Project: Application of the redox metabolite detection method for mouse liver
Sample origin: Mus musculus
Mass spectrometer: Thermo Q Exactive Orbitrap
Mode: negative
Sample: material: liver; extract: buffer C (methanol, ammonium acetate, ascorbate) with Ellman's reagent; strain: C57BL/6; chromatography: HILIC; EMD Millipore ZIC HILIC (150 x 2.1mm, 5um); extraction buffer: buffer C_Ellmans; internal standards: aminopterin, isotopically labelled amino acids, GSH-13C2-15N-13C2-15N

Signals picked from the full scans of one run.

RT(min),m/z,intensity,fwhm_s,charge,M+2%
5.95,387.821,7.1e4,7,-,-
5.95,424.579,7.0e4,14,-,-
5.95,535.155,6.4e4,12,-,-
5.95,225.186,5.4e4,10,-,-
5.95,123.056,4.8e4,58,-,-
5.95,318.932,4.8e4,5,-,-
5.95,470.190,4.5e4,13,-,-
5.95,396.116,4.1e4,6,-,-
5.95,389.820,3.8e4,6,-,-
5.95,160.098,3.6e4,9,-,-
5.95,305.030,3.4e4,8,-,-
5.95,189.041,3.3e4,7,-,-
5.97,137.105,1.7e5,18,-,-
5.97,260.987,4.6e4,12,-,-
5.97,242.982,4.2e4,9,-,-
5.97,217.836,3.8e4,10,-,-
5.97,99.045,3.4e4,15,-,-
5.97,130.092,3.4e4,10,-,-
6.00,792.940,2.3e5,4,-,-
6.00,276.988,1.8e5,4,-,-
6.00,155.000,1.7e5,21,-,-
6.00,395.000,1.2e5,3,-,-
6.00,261.981,1.1e5,3,-,-
6.00,260.981,1.0e5,13,-,-
6.00,398.956,8.3e4,3,-,-
6.00,321.985,8.2e4,9,-,-
6.00,812.924,6.7e4,7,-,-
6.00,257.995,6.3e4,7,-,-
6.00,140.982,5.8e4,16,-,-
6.00,395.008,5.0e4,6,-,-
6.00,261.996,4.9e4,3,-,-
6.00,151.981,4.6e4,18,-,-
6.00,173.082,4.4e4,31,-,-
6.00,137.025,4.4e4,198,-,-
6.00,154.985,4.4e4,16,-,-
6.00,181.992,4.1e4,25,-,-
6.00,267.088,4.1e4,6,-,-
6.00,290.059,3.8e4,13,-,-
6.00,352.971,3.6e4,7,-,-
6.00,233.982,3.5e4,16,-,-
6.00,122.033,3.4e4,55,-,-
6.00,96.985,3.2e4,6,-,-
6.02,406.135,6.1e4,13,1,-
6.02,137.941,4.5e5,45,-,-
6.02,115.076,4.1e5,69,1,12
6.02,415.009,6.2e4,24,-,-
6.02,201.113,5.9e4,22,-,-
6.02,203.020,5.4e4,13,-,-
6.02,257.967,5.3e4,7,-,-
6.04,556.327,4.7e4,9,-,-
6.05,142.999,2.2e5,6,-,-
6.05,288.918,1.2e5,108,-,-
6.05,495.120,7.6e4,21,1,-
6.05,189.004,5.6e4,48,-,-
6.05,348.088,4.9e4,19,-,-
6.05,244.094,4.0e4,14,-,-
6.05,277.996,3.7e4,7,-,-
6.05,309.985,3.3e4,13,-,-
6.05,149.995,3.3e4,6,-,-
6.05,321.211,3.3e4,4,-,-
6.05,130.094,3.2e4,6,-,-
6.07,441.091,3.6e4,12,-,-
6.07,152.035,3.3e4,59,-,-
6.07,344.036,3.3e4,8,-,-
6.10,178.072,4.0e5,19,1,-
6.10,121.030,4.0e5,92,-,-
6.10,145.014,1.1e5,78,-,-
6.10,173.540,8.5e4,21,-,-
6.10,236.005,6.6e4,37,-,-
6.10,126.020,5.1e4,27,-,-
6.10,429.152,3.3e4,15,-,-
6.12,154.058,6.3e4,19,-,-
6.12,127.051,4.5e4,19,-,-
6.12,116.051,3.5e4,13,-,-
6.12,125.900,3.4e4,19,-,-
6.14,365.037,4.3e4,24,-,-
6.15,102.020,7.2e4,36,-,-
6.15,394.931,5.5e4,13,-,-
6.15,336.057,4.0e4,13,-,-
6.17,286.920,2.2e5,190,-,-
6.17,379.100,2.1e5,12,-,-
6.17,347.026,1.9e5,18,1,-
6.17,112.988,1.6e5,36,-,-
6.17,361.089,1.2e5,12,-,-
6.17,144.030,8.9e4,18,-,-
6.17,175.025,5.2e4,33,-,-
6.17,145.062,4.3e4,15,-,-
6.17,364.053,4.0e4,7,-,-
6.17,100.040,3.8e4,22,-,-
6.17,154.015,3.5e4,49,-,-
6.17,340.071,3.3e4,10,-,-
6.17,485.204,3.2e4,9,-,-
6.20,114.936,1.5e5,13,-,-
6.20,131.036,6.7e4,9,-,-
6.20,289.037,4.6e4,4,-,-
6.20,114.020,4.4e4,67,-,-
6.20,521.966,3.8e4,4,-,-
6.20,125.072,3.7e4,19,-,-
6.20,151.077,3.7e4,9,-,-
6.20,88.988,3.1e4,16,-,-
6.22,146.046,3.1e5,7,-,-
6.22,188.076,1.9e5,16,1,-
6.22,338.073,8.9e4,13,-,-
6.22,209.054,6.8e4,15,-,-
6.22,169.062,5.8e4,18,-,-
6.22,380.103,4.0e4,11,-,-
6.25,396.970,1.1e5,6,-,-
6.25,125.900,3.5e4,18,-,-
6.25,223.134,3.4e4,9,-,-
6.27,317.019,1.5e5,14,-,-
6.27,225.065,1.1e5,16,-,-
6.27,159.078,4.4e4,16,-,-
6.27,169.098,3.4e4,72,-,-
6.30,111.009,2.9e5,48,-,-
6.30,226.997,1.6e5,31,-,-
6.30,202.109,7.5e4,19,-,-
6.30,131.036,6.3e4,7,-,-
6.30,130.051,3.5e4,29,-,-
6.32,520.964,1.4e5,3,-,-
6.32,209.030,3.8e4,27,-,-
6.32,127.040,3.8e4,32,-,-
6.32,125.061,3.7e4,10,-,-
6.32,196.011,3.2e4,49,-,-
6.35,146.046,4.2e5,11,1,-
6.35,119.035,1.4e5,18,-,-
6.35,228.993,7.2e4,17,-,-
6.35,173.057,5.8e4,28,-,-
6.35,169.124,4.1e4,173,-,-
6.37,189.041,3.5e5,17,1,-
6.37,254.015,2.8e5,42,1,-
6.37,161.009,1.8e5,21,-,-
6.37,114.936,1.2e5,20,-,-
6.37,359.002,7.2e4,15,-,-
6.37,172.025,7.0e4,17,-,-
6.37,105.936,6.7e4,116,-,-
6.37,194.991,5.0e4,39,-,-
6.37,116.929,4.5e4,47,-,-
6.37,228.013,4.3e4,5,-,-
6.37,428.933,3.2e4,12,-,-
6.40,99.009,2.2e5,43,-,-
6.40,131.036,4.6e4,14,-,-
6.40,155.072,3.5e4,80,-,-
6.42,246.062,4.9e4,21,-,-
6.45,166.054,2.3e5,164,-,-
6.45,216.099,6.5e4,17,-,-
6.45,394.987,5.4e4,3,-,-
6.45,457.175,3.8e4,11,-,-
6.45,157.051,3.2e4,45,-,-
6.47,137.941,3.6e5,33,-,-
6.47,258.044,6.0e4,15,-,-
6.47,234.697,3.2e4,12,-,-
6.50,792.941,4.2e4,9,-,-
6.50,295.140,3.7e4,14,-,-
6.50,125.900,3.7e4,9,-,-
6.50,837.159,3.7e4,23,-,-
6.50,270.252,3.2e4,6,-,-
6.55,155.046,4.5e5,18,1,-
6.55,185.022,1.1e5,18,-,-
6.55,836.157,1.1e5,21,-,-
6.55,152.981,3.9e4,84,-,-
6.57,418.073,8.7e4,18,-,-
6.57,242.078,8.4e4,21,-,-
6.57,344.036,6.3e4,20,2,-
6.57,254.698,2.7e5,20,3,-
6.57,154.051,4.2e4,23,-,-
6.60,417.572,2.7e5,19,1,-
6.60,221.067,1.7e5,14,-,-
6.60,193.024,6.1e4,23,-,-
6.60,179.056,3.6e4,47,-,-
6.60,184.938,3.3e4,30,-,-
6.62,383.047,1.5e5,20,1,-
6.62,396.971,9.7e4,17,-,-
6.62,372.971,7.2e4,23,1,-
6.62,632.175,6.2e4,81,-,-
6.62,189.088,5.4e4,26,-,-
6.62,143.035,3.3e4,27,-,-
6.65,75.009,2.2e5,20,-,-
6.65,294.994,2.0e5,26,-,-
6.65,293.997,5.5e4,21,-,-
6.65,217.108,3.9e4,21,-,-
6.69,405.029,3.8e4,15,-,-
6.70,259.130,1.9e5,18,-,-
6.70,130.023,1.8e5,27,1,-
6.70,213.001,1.2e5,26,-,-
6.70,156.943,5.5e4,35,-,-
6.70,183.103,4.0e4,77,-,-
6.70,126.020,3.4e4,27,-,-
6.70,350.110,3.1e4,18,-,-
6.72,426.938,3.6e5,3,1,15
6.72,586.993,3.4e5,3,1,-
6.72,229.987,3.0e5,3,-,-
6.72,260.993,2.1e5,3,-,-
6.72,416.948,2.0e5,3,-,-
6.72,350.976,1.7e5,3,-,-
6.72,391.033,1.1e5,14,-,-
6.72,148.994,1.0e5,15,-,-
6.72,276.988,1.0e5,4,-,-
6.72,273.976,8.2e4,3,-,-
6.72,362.994,7.3e4,3,-,-
6.72,303.975,7.0e4,4,-,-
